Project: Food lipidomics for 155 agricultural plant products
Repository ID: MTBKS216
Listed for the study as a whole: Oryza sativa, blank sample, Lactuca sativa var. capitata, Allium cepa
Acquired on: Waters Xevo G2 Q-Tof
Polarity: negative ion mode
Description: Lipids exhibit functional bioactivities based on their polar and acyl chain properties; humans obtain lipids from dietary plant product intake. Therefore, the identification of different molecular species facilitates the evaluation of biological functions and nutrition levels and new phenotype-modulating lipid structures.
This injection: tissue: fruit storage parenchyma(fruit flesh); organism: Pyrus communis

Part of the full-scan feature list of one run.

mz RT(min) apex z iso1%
724.339 2.19 3.0e2 - -
649.394 2.19 2.4e2 - -
725.358 2.22 1.9e2 - -
662.342 2.22 5.1e2 - -
199.806 2.23 4.0e2 - -
724.360 2.23 3.8e2 - -
144.880 2.23 2.9e2 - -
197.808 2.24 5.0e2 - -
695.476 2.24 1.7e2 - -
199.802 2.25 2.5e2 - -
612.374 2.25 2.2e2 - -
144.923 2.25 1.9e2 - -
162.844 2.25 1.8e2 - -
227.790 2.26 1.5e2 - -
320.716 2.26 3.1e2 - -
191.021 2.26 2.9e2 - -
671.463 2.26 2.7e2 - -
160.840 2.26 4.2e2 - -
195.812 2.26 3.4e2 - -
693.447 2.26 2.6e2 - -
257.822 2.27 2.5e2 - -
297.870 2.27 1.6e2 - -
225.797 2.27 1.6e2 - -
221.837 2.28 4.8e2 - -
669.452 2.28 3.5e2 - -
118.924 2.28 1.8e2 - -
136.049 2.28 1.1e2 - -
197.809 2.28 4.5e2 - -
123.056 2.28 2.4e2 - -
142.882 2.28 2.2e2 - -
134.893 2.28 1.4e2 - -
200.856 2.29 2.8e2 - -
101.936 2.29 1.4e2 - -
129.021 2.30 1.2e2 - -
223.839 2.30 1.2e2 - -
692.447 2.30 2.4e2 - -
320.718 2.31 3.2e2 - -
691.434 2.31 2.9e2 - -
257.823 2.31 3.6e2 - -
222.912 2.31 2.3e2 - -
107.026 2.31 1.2e2 - -
261.886 2.31 3.5e2 - -
550.350 2.31 1.5e2 - -
125.875 2.31 1.3e2 - -
133.040 2.32 1.4e2 - -
137.007 2.32 1.3e2 - -
696.474 2.32 2.5e2 - -
223.835 2.32 1.4e2 - -
182.837 2.34 3.1e2 - -
319.769 2.34 1.8e2 - -
177.918 2.34 1.7e2 - -
158.978 2.34 3.9e2 - -
324.719 2.34 2.8e2 - -
162.837 2.34 2.7e2 - -
160.841 2.34 1.6e2 - -
221.904 2.35 3.2e2 - -
669.451 2.35 2.8e2 - -
693.451 2.35 2.5e2 - -
195.813 2.36 4.6e2 - -
136.053 2.36 1.5e2 - -
134.893 2.36 2.4e2 - -
116.929 2.36 1.3e2 - -
221.901 2.38 2.9e2 - -
322.710 2.38 3.4e2 - -
159.977 2.38 1.7e2 - -
107.025 2.38 1.3e2 - -
691.440 2.39 4.9e2 - -
200.858 2.39 3.3e2 - -
318.718 2.39 1.2e2 - -
115.001 2.40 3.4e2 - -
691.433 2.40 2.9e2 - -
222.916 2.40 1.3e2 - -
142.884 2.40 1.2e2 - -
195.812 2.40 3.4e2 - -
144.878 2.40 2.7e2 - -
263.888 2.40 1.4e2 - -
255.820 2.41 2.8e2 - -
299.863 2.41 1.4e2 - -
671.459 2.42 2.0e2 - -
142.879 2.42 1.5e2 - -
136.052 2.43 1.4e2 - -
221.905 2.43 3.9e2 - -
101.934 2.43 2.4e2 - -
106.041 2.43 1.2e2 - -
200.865 2.43 1.7e2 - -
142.882 2.44 3.3e2 - -
116.931 2.44 2.2e2 - -
162.838 2.44 1.6e2 - -
99.924 2.44 1.2e2 - -
691.429 2.45 3.2e2 - -
107.023 2.45 1.3e2 - -
145.924 2.45 2.5e2 - -
297.867 2.45 1.6e2 - -
164.834 2.45 1.3e2 - -
320.720 2.46 5.2e2 - -
177.906 2.46 3.7e2 - -
691.444 2.46 2.7e2 - -
263.888 2.46 1.9e2 - -
221.897 2.46 2.2e2 - -
210.951 2.47 1.5e2 - -
195.818 2.47 3.1e2 - -
199.806 2.47 2.6e2 - -
115.005 2.47 2.5e2 - -
257.817 2.47 2.5e2 - -
101.936 2.47 1.3e2 - -
144.885 2.48 1.9e2 - -
160.844 2.48 1.6e2 - -
109.039 2.48 4.4e2 - -
200.863 2.48 1.6e2 - -
158.978 2.49 5.0e2 - -
195.806 2.50 3.3e2 - -
148.054 2.50 2.9e2 - -
107.021 2.50 1.4e2 - -
691.430 2.51 2.4e2 - -
144.921 2.51 4.3e2 - -
257.820 2.51 3.9e2 - -
134.894 2.51 1.8e2 - -
162.843 2.52 1.6e2 - -
225.801 2.52 1.5e2 - -
195.810 2.52 3.5e2 - -
182.838 2.53 3.9e2 - -
320.716 2.53 3.6e2 - -
261.898 2.53 2.2e2 - -
153.866 2.53 1.5e2 - -
299.193 2.53 1.2e2 - -
177.910 2.53 2.2e2 - -
101.933 2.53 1.9e2 - -
259.820 2.53 1.3e2 - -
669.448 2.55 4.1e2 - -
671.474 2.55 1.8e2 - -
197.808 2.56 5.2e2 - -
142.885 2.56 2.0e2 - -
255.827 2.56 1.5e2 - -
221.903 2.57 2.6e2 - -
199.802 2.57 2.2e2 - -
107.024 2.57 4.9e2 - -
160.838 2.57 2.3e2 - -
134.897 2.57 1.5e2 - -
101.936 2.58 1.6e2 - -
109.042 2.58 4.0e2 - -
144.878 2.58 1.7e2 - -
299.204 2.60 1.9e2 - -
144.882 2.60 1.4e2 - -
130.038 2.60 3.1e2 - -
255.821 2.60 2.5e2 - -
137.012 2.61 3.0e2 - -
134.894 2.61 1.5e2 - -
159.981 2.61 1.2e2 - -
693.458 2.61 2.8e2 - -
221.845 2.62 3.9e2 - -
671.460 2.62 1.2e2 - -
221.904 2.62 4.9e2 - -
162.840 2.63 1.7e2 - -
195.807 2.63 5.1e2 - -
691.432 2.63 4.3e2 - -
610.377 2.63 2.6e2 - -
107.021 2.63 1.5e2 - -
259.816 2.63 1.3e2 - -
692.449 2.64 2.8e2 - -
177.916 2.64 3.1e2 - -
324.716 2.64 2.0e2 - -
148.054 2.66 1.7e2 - -
318.719 2.66 1.2e2 - -
137.013 2.67 3.2e2 - -
279.235 2.67 4.6e2 1 28
115.003 2.67 3.6e2 - -
160.844 2.68 1.7e2 - -
187.942 2.68 1.4e2 - -
200.858 2.68 4.3e2 - -
118.924 2.68 2.9e2 - -
319.774 2.69 1.7e2 - -
142.882 2.69 1.9e2 - -
691.444 2.70 4.6e2 - -
162.838 2.70 2.2e2 - -
109.040 2.71 5.0e2 - -
101.934 2.71 3.0e2 - -
199.805 2.71 2.3e2 - -
318.723 2.71 2.0e2 - -
221.844 2.71 4.3e2 - -
696.461 2.71 3.1e2 - -
200.853 2.71 4.2e2 - -
257.824 2.72 2.0e2 - -
121.042 2.72 1.9e2 - -
263.890 2.73 1.6e2 - -
695.466 2.74 1.9e2 - -
144.925 2.74 3.5e2 - -
134.894 2.74 2.4e2 - -
177.908 2.74 2.1e2 - -
255.824 2.75 4.0e2 - -
261.892 2.75 3.5e2 - -
182.840 2.75 2.3e2 - -
693.448 2.75 2.3e2 - -
318.719 2.75 1.9e2 - -
199.851 2.75 1.5e2 - -
195.810 2.75 4.5e2 - -
160.052 2.75 2.4e2 - -
227.796 2.75 1.8e2 - -
136.897 2.76 3.0e2 - -
148.052 2.76 1.6e2 - -
670.454 2.76 1.2e2 - -
